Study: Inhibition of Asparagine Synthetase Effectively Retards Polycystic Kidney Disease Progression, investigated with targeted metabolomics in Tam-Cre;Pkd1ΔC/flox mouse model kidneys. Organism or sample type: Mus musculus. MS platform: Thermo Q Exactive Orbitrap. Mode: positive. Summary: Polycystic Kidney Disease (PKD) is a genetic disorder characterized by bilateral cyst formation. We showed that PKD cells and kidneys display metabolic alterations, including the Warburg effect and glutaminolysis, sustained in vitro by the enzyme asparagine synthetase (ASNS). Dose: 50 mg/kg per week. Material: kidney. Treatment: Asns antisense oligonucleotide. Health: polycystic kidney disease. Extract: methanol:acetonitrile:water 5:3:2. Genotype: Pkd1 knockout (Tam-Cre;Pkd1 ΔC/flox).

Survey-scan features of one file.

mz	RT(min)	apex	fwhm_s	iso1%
110.020	0.02	3.6e6	6	-
99.512	0.02	2.7e6	2	-
98.512	0.05	1.5e7	2	-
89.507	0.06	7.6e6	3	-
182.985	0.06	3.4e6	6	-
141.959	0.06	3.2e6	8	-
99.512	0.06	2.7e6	4	-
111.020	0.06	1.7e6	6	-
113.964	0.06	2.5e6	1	-
98.512	0.07	1.4e7	3	-
89.507	0.07	7.5e6	1	-
89.507	0.08	6.7e6	2	-
113.964	0.08	2.3e6	4	-
98.512	0.10	1.1e7	1	-
89.507	0.12	5.5e6	3	-
111.020	0.12	1.4e6	1	-
98.512	0.12	9.7e6	1	0
98.512	0.14	1.1e7	6	-
89.507	0.15	4.1e6	2	-
110.020	0.16	1.9e6	2	-
99.512	0.17	2.5e6	5	-
89.507	0.17	3.7e6	2	-
110.020	0.18	1.9e6	2	-
99.512	0.21	2.3e6	2	-
98.512	0.23	6.1e6	2	-
98.512	0.24	6.1e6	2	-
110.020	0.24	1.5e6	6	-
89.507	0.32	2.6e6	4	-
99.512	0.35	2.0e6	3	-
98.512	0.35	5.0e6	3	-
99.512	0.39	2.1e6	11	-
89.507	0.43	2.5e6	1	-
98.512	0.47	4.6e6	6	-
98.512	0.50	4.5e6	1	-
73.532	0.58	2.7e6	1	-
99.512	0.58	2.0e6	4	-
82.537	0.58	1.0e7	1	-
94.045	0.59	4.3e6	2	1
82.537	0.60	2.0e7	1	0
73.532	0.60	5.9e6	2	-
82.537	0.60	2.2e7	2	0
94.045	0.60	6.2e6	1	1
151.035	0.60	4.2e6	2	4
83.536	0.60	3.4e6	2	-
83.038	0.60	3.0e6	2	-
147.113	0.60	2.4e6	1	6
71.029	0.60	2.0e6	2	-
121.069	0.60	1.7e6	2	-
128.019	0.60	1.6e6	2	3
156.077	0.61	2.0e6	2	6
146.165	0.61	1.8e6	2	7
90.977	0.61	3.2e6	1	-
122.925	0.62	2.2e6	1	-
158.964	0.62	4.7e6	1	-
106.951	0.62	2.5e6	1	-
242.925	0.63	2.1e7	2	3
226.951	0.63	1.6e7	2	4
90.977	0.63	1.0e7	2	1
378.900	0.63	5.5e6	2	6
446.888	0.63	4.9e6	2	5
310.913	0.63	3.8e6	2	6
514.875	0.63	2.9e6	2	8
666.824	0.63	2.6e6	2	12
362.926	0.63	2.6e6	2	6
430.914	0.63	2.3e6	2	7
582.863	0.63	2.2e6	2	11
734.812	0.63	2.2e6	2	16
189.160	0.63	2.0e6	2	9
650.850	0.63	1.8e6	2	13
818.773	0.63	1.5e6	2	28
258.899	0.63	1.0e7	2	4
122.925	0.63	9.1e6	1	1
394.874	0.63	5.1e6	2	5
462.862	0.63	4.7e6	2	7
274.873	0.63	4.5e6	2	3
326.887	0.63	3.7e6	2	4
190.912	0.63	3.2e6	2	-
174.938	0.63	3.0e6	2	-
530.849	0.63	3.0e6	2	9
478.836	0.63	2.9e6	2	9
410.848	0.63	2.8e6	2	5
598.837	0.63	2.6e6	2	9
682.798	0.63	2.3e6	1	17
546.823	0.63	2.1e6	1	7
614.811	0.63	1.9e6	1	9
750.786	0.63	1.9e6	2	21
342.861	0.63	1.7e6	2	-
175.119	0.63	1.7e6	4	7
425.215	0.63	1.5e6	3	19
104.107	0.64	3.5e7	1	6
238.045	0.65	5.4e6	1	6
348.079	0.65	4.3e6	1	-
364.053	0.65	3.1e6	1	-
169.986	0.65	2.6e6	1	-
185.960	0.65	2.6e6	1	-
254.019	0.65	2.5e6	1	-
169.058	0.65	1.7e6	1	-
164.008	0.65	1.5e6	1	-
280.092	0.65	1.3e8	1	9
296.066	0.65	8.3e7	1	8
104.107	0.65	3.8e7	1	5
537.195	0.65	2.2e7	1	-
148.004	0.65	1.4e7	1	2
90.055	0.65	9.6e6	1	-
553.169	0.65	8.7e6	1	-
206.055	0.65	6.6e6	1	-
163.978	0.65	5.0e6	1	-
130.050	0.65	4.3e6	1	12
222.029	0.65	3.9e6	1	-
76.039	0.65	3.4e6	1	-
427.088	0.65	2.6e6	1	-
443.063	0.65	1.9e6	1	-
162.112	0.66	1.3e8	1	8
515.213	0.66	4.5e7	1	18
184.073	0.66	3.5e7	1	5
147.076	0.66	2.0e7	1	5
134.045	0.66	1.1e7	1	-
441.176	0.66	1.0e7	1	15
216.063	0.66	6.5e6	2	5
405.107	0.66	4.9e6	1	-
530.122	0.66	4.0e6	1	14
114.066	0.66	3.5e6	1	-
662.210	0.66	2.7e6	1	-
398.033	0.66	2.6e6	1	-
142.026	0.66	1.9e6	2	-
102.055	0.66	1.7e6	1	-
106.050	0.66	1.6e6	1	-
258.110	0.66	6.8e8	1	9
148.060	0.66	4.5e7	1	5
118.086	0.66	2.1e7	1	-
110.027	0.66	3.5e6	1	-
259.108	0.66	2.0e6	1	-
633.154	0.66	1.8e6	1	-
508.140	0.66	1.7e6	1	-
523.105	0.66	1.6e6	1	-
126.022	0.66	3.1e7	2	3
205.068	0.66	8.2e6	1	7
251.037	0.66	7.0e6	1	-
279.191	0.66	3.3e6	1	14
74.060	0.66	2.1e6	1	-
375.189	0.66	2.0e6	1	-
242.562	0.66	2.0e6	1	22
484.117	0.66	1.5e6	1	-
389.180	0.66	1.5e6	1	-
235.165	0.67	3.4e7	1	-
132.077	0.67	3.4e7	1	3
249.156	0.67	1.5e7	1	-
183.086	0.67	5.6e6	1	-
98.984	0.67	5.1e6	1	-
221.186	0.67	2.0e6	1	-
165.076	0.67	1.5e6	1	-
118.086	0.67	8.7e7	1	5
542.068	0.67	1.7e6	1	-
332.562	0.68	3.0e7	1	22
664.117	0.68	1.3e7	1	22
348.070	0.68	6.5e7	1	11
308.091	0.69	2.9e8	1	11
204.123	0.69	1.6e8	1	9
160.133	0.69	9.3e7	1	9
162.076	0.69	8.2e7	1	7
307.083	0.69	5.0e7	1	23
218.139	0.69	2.2e7	1	11
230.096	0.69	1.7e7	1	9
134.027	0.69	1.2e7	1	5
268.104	0.69	1.1e7	1	11
158.118	0.69	9.6e6	1	6
613.159	0.69	8.3e6	1	24
130.050	0.69	7.6e6	1	6
322.107	0.69	6.8e6	1	11
191.048	0.69	6.8e6	1	-
116.071	0.69	6.3e6	1	4
123.055	0.69	5.9e6	1	8
137.046	0.69	5.7e6	1	-
358.113	0.69	5.6e6	1	19
182.081	0.69	5.4e6	1	-
193.068	0.69	5.3e6	1	-
349.054	0.69	5.2e6	1	8
260.149	0.69	5.1e6	1	-
262.165	0.69	5.0e6	1	-
150.058	0.69	3.9e6	1	-
86.097	0.69	3.8e6	2	-
102.128	0.69	3.6e6	1	-
248.149	0.69	3.6e6	1	11
192.159	0.69	3.5e6	1	-
385.129	0.69	3.2e6	1	18
148.043	0.69	3.0e6	1	-
144.102	0.69	2.9e6	1	-
364.065	0.69	2.9e6	2	13
655.154	0.69	2.6e6	1	-
232.154	0.69	2.6e6	1	-
247.129	0.69	2.5e6	1	-
309.089	0.69	2.5e6	1	-
139.050	0.69	2.4e6	1	-
259.129	0.69	2.3e6	1	-
304.150	0.69	2.2e6	1	16
330.073	0.69	2.1e6	1	12
229.155	0.69	2.1e6	1	-
170.065	0.69	2.0e6	1	-
179.048	0.69	1.9e6	1	-
276.144	0.69	1.9e6	1	15
261.144	0.69	1.9e6	2	17
298.097	0.69	1.8e6	1	-
349.117	0.69	1.8e6	1	-
290.160	0.69	1.8e6	1	-
145.050	0.69	1.6e6	1	-
133.105	0.69	1.5e6	1	-
166.086	0.69	5.2e6	1	12
192.032	0.69	1.8e6	1	-
98.984	0.70	8.3e6	1	-
132.077	0.70	3.6e6	2	-
217.105	0.70	2.0e6	1	11
98.512	0.70	1.5e6	2	-
118.086	0.71	1.4e7	1	-
126.022	0.73	5.7e6	2	-
98.984	0.75	1.2e7	4	-
98.512	0.78	1.7e6	2	-
89.507	0.81	1.6e6	2	-
308.091	0.86	2.4e7	2	11
123.055	0.86	2.8e6	5	6
99.512	0.87	1.6e6	6	-
307.083	0.87	7.0e6	2	20
268.104	0.88	3.5e6	2	10
123.055	0.88	3.1e6	1	6
333.570	0.88	2.4e6	2	22
89.507	0.88	1.6e6	2	-
98.512	0.89	3.3e6	6	-
172.977	0.89	2.6e6	6	4
89.507	0.90	1.7e6	2	-
172.977	0.91	2.5e6	8	-
98.512	0.92	3.3e6	1	-
132.102	0.93	2.1e6	10	-
99.512	0.94	1.7e6	4	-
89.507	0.95	1.7e6	3	-
98.512	0.98	3.5e6	1	-
99.512	1.00	1.7e6	2	-
99.512	1.05	1.7e6	6	-
89.507	1.07	1.9e6	8	-
98.512	1.10	3.9e6	4	-
89.507	1.12	2.0e6	2	-
89.507	1.15	2.0e6	4	-
98.512	1.16	3.9e6	7	-
99.512	1.17	1.8e6	2	-
89.507	1.25	1.9e6	5	-
99.512	1.25	1.8e6	2	-
158.961	1.26	3.7e6	17	-
99.512	1.30	1.8e6	3	-
98.512	1.30	4.1e6	2	-
98.512	1.33	3.5e6	1	-
89.507	1.37	1.8e6	2	-
99.512	1.37	1.8e6	4	-
98.512	1.38	3.5e6	2	-
89.507	1.38	1.7e6	1	-
89.507	1.40	1.8e6	1	-
98.512	1.43	3.7e6	2	-
98.512	1.44	3.8e6	4	-
99.512	1.44	1.8e6	2	-
186.956	1.51	1.5e6	6	-
89.507	1.52	1.8e6	4	-
98.512	1.52	3.6e6	2	-
98.512	1.58	3.2e6	1	-
89.507	1.66	1.6e6	5	-
158.961	1.68	4.6e6	33	2
98.512	1.68	3.1e6	1	-
186.956	1.70	1.8e6	18	-
298.097	1.75	1.6e7	1	12
98.512	1.76	3.9e6	2	-
176.074	1.76	2.5e6	2	7
239.149	1.76	2.5e6	1	11
261.131	1.76	2.3e6	1	11
205.097	1.77	4.4e6	1	13
188.071	1.77	3.0e6	1	11
89.507	1.77	2.1e6	4	-
261.144	1.77	5.6e6	1	12
98.512	1.77	4.4e6	6	-
300.202	1.78	2.1e6	1	13
305.157	1.78	1.8e6	1	12
283.175	1.78	1.8e6	1	12
295.129	1.78	2.0e6	1	13
344.228	1.79	2.5e6	1	14
144.084	1.79	2.3e6	1	8
388.254	1.79	2.0e6	1	16
226.144	1.80	5.5e6	1	13
432.280	1.80	1.9e6	1	16
210.135	1.80	9.5e6	1	9
476.307	1.80	1.8e6	1	20
241.204	1.81	5.0e6	1	30
114.092	1.81	2.0e6	1	5
316.212	1.82	5.6e6	1	16
180.065	1.84	4.0e6	1	11
188.074	1.84	2.3e6	1	8
110.020	1.84	4.9e6	4	-
98.512	1.85	5.2e6	5	-
342.264	1.85	5.2e6	1	22
111.020	1.85	4.1e6	7	-
172.097	1.85	1.4e6	2	7
204.105	1.85	2.2e6	1	9
89.507	1.86	3.0e6	5	-
331.205	1.86	2.6e6	1	16
98.512	1.87	5.6e6	2	-
288.217	1.87	1.6e6	1	16
520.340	1.88	2.5e6	3	27
248.168	1.88	1.8e6	1	12
230.139	1.88	1.5e6	1	-
174.112	1.88	1.5e6	1	8
246.243	1.90	3.6e6	1	14
206.081	1.90	3.1e6	1	12
80.050	1.90	2.9e6	5	-
131.049	1.90	1.5e6	1	9
110.020	1.90	7.2e6	2	-
98.512	1.90	5.4e6	2	-
482.361	1.90	3.4e6	5	28
115.075	1.90	3.2e6	2	6
403.233	1.91	3.4e6	91	-
154.990	1.91	1.5e6	15	-
99.512	1.92	1.7e6	7	-
110.020	1.93	8.1e6	2	-
111.020	1.93	7.2e6	1	-
98.512	1.93	4.9e6	2	-
112.018	1.93	3.0e6	11	-
163.133	1.93	2.0e6	2	8
185.115	1.94	3.1e6	2	7
111.020	1.94	7.3e6	6	-
109.101	1.94	3.9e6	2	9
127.112	1.94	1.8e6	2	8
274.274	1.97	1.2e7	1	17
301.285	1.97	6.5e6	1	17
230.248	1.97	2.1e6	1	16
290.269	1.97	1.5e6	1	15
368.279	1.98	2.2e6	1	19
496.340	1.99	9.4e6	2	27
110.020	1.99	8.3e6	5	-
244.191	1.99	4.1e6	1	14
226.180	1.99	3.8e6	1	14
288.253	1.99	3.3e6	1	17
80.050	2.00	5.8e6	3	-
344.279	2.00	2.0e6	1	20
382.295	2.00	1.7e6	1	24
298.274	2.01	4.6e6	1	19
230.248	2.02	1.5e7	1	15
429.217	2.02	1.6e6	1	29
703.575	2.03	6.7e6	12	43
343.295	2.03	7.6e6	1	19
370.295	2.03	1.6e6	2	19
522.356	2.04	1.6e6	2	26
758.570	2.05	9.5e6	15	44
782.570	2.05	8.9e6	15	48
246.152	2.05	7.9e6	2	13
80.050	2.05	6.5e6	2	-
734.570	2.05	4.0e6	16	44
760.586	2.05	3.7e6	15	-
331.248	2.05	3.2e6	2	20
343.286	2.05	1.6e6	12	50
295.227	2.05	1.5e6	2	17
329.316	2.06	2.3e6	1	23
396.311	2.06	2.1e6	1	21
546.353	2.06	1.7e6	3	27
524.371	2.07	4.8e7	3	29
496.340	2.07	5.0e7	2	26
300.290	2.07	5.9e6	1	17
518.322	2.07	1.8e6	2	23
282.279	2.07	1.4e6	1	18
372.311	2.09	8.4e6	1	24
741.526	2.09	1.6e6	14	-
228.196	2.09	4.8e6	2	15
482.324	2.09	1.8e6	2	20
213.146	2.10	1.5e6	1	12
163.112	2.11	4.1e6	1	11
387.180	2.11	2.8e6	1	24
304.300	2.11	1.6e8	1	23
111.021	2.11	2.1e6	2	-
80.050	2.11	8.7e6	5	-
398.326	2.11	5.7e6	2	28
258.279	2.11	4.7e6	2	16
331.248	2.12	2.0e6	1	19
448.342	2.13	7.6e6	1	24
792.590	2.13	7.4e6	14	49
806.570	2.13	5.2e6	19	48
740.523	2.13	3.4e6	14	-
786.601	2.13	3.1e6	15	51
701.559	2.13	2.6e6	16	-
808.586	2.13	2.3e6	16	-
761.589	2.13	1.8e6	15	-
80.050	2.14	9.0e6	1	-
260.168	2.14	2.2e6	2	13
424.342	2.15	1.9e7	2	27
522.356	2.15	2.4e6	3	28
124.087	2.15	1.6e6	1	-
85.076	2.15	4.6e6	2	-
83.061	2.15	4.0e6	4	-
113.071	2.15	2.3e6	3	-
158.154	2.16	5.8e6	1	9
80.050	2.16	9.5e6	2	-
110.020	2.17	5.4e6	2	-
415.211	2.17	3.6e6	1	26
766.539	2.17	3.1e6	16	47
432.238	2.17	1.7e6	1	24
80.050	2.19	9.3e6	2	-
85.076	2.20	4.5e6	3	-
179.107	2.20	3.3e6	1	10
80.050	2.22	1.1e7	2	-
